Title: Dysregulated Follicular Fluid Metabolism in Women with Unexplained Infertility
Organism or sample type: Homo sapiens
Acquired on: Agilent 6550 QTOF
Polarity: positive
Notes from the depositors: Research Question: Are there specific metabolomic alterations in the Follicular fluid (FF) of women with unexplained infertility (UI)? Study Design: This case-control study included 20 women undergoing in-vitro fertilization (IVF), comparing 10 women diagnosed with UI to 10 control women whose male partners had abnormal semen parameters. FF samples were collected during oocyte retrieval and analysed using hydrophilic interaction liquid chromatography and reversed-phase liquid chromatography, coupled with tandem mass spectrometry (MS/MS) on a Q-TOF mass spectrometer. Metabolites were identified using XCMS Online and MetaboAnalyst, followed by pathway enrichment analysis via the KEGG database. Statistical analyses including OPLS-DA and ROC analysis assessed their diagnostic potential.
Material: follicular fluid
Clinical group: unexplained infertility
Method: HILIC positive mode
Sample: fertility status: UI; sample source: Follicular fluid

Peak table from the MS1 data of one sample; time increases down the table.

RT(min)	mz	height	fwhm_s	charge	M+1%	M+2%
5.10	517.343	2.1e3	26	-	-	-
5.18	635.329	9.0e3	40	1	35	-
5.18	578.308	7.1e3	33	-	-	-
5.18	592.286	6.4e3	40	-	-	-
5.18	649.343	5.9e3	36	-	-	-
5.18	327.189	5.4e3	44	-	-	-
5.18	256.151	4.9e3	30	-	-	-
5.18	763.422	4.6e3	40	-	-	-
5.18	493.310	3.5e3	62	-	-	-
5.18	398.226	3.0e3	40	-	-	-
5.18	252.967	2.8e3	36	-	-	-
5.18	355.238	2.8e3	60	-	-	-
5.25	491.296	8.9e3	64	-	-	-
5.25	550.331	8.0e3	67	-	-	-
5.25	678.371	7.2e3	36	1	39	-
5.25	463.302	6.6e3	39	-	-	-
5.25	664.409	5.6e3	57	-	-	-
5.25	650.388	5.1e3	26	-	-	-
5.25	621.361	5.1e3	26	-	-	-
5.25	749.411	4.7e3	36	1	42	-
5.25	607.388	4.2e3	36	-	-	-
5.25	690.379	4.0e3	36	-	-	-
5.25	422.214	3.8e3	38	-	-	-
5.25	735.443	3.0e3	44	-	-	-
5.25	720.455	2.4e3	22	-	-	-
5.25	792.450	2.4e3	29	-	-	-
5.25	415.275	2.2e3	33	-	-	-
5.33	593.374	8.0e3	49	-	-	-
5.33	579.360	7.6e3	34	1	47	-
5.33	619.351	7.6e3	64	1	39	-
5.33	607.338	7.6e3	33	1	40	-
5.33	255.226	7.4e3	42	-	-	-
5.33	692.387	6.9e3	33	-	-	-
5.33	326.262	6.1e3	63	-	-	-
5.33	370.233	4.4e3	42	-	-	-
5.33	747.442	4.4e3	51	-	-	-
5.33	299.192	3.0e3	30	-	-	-
5.33	733.462	2.8e3	36	-	-	-
5.33	806.470	2.8e3	26	-	-	-
5.33	690.424	2.8e3	51	-	-	-
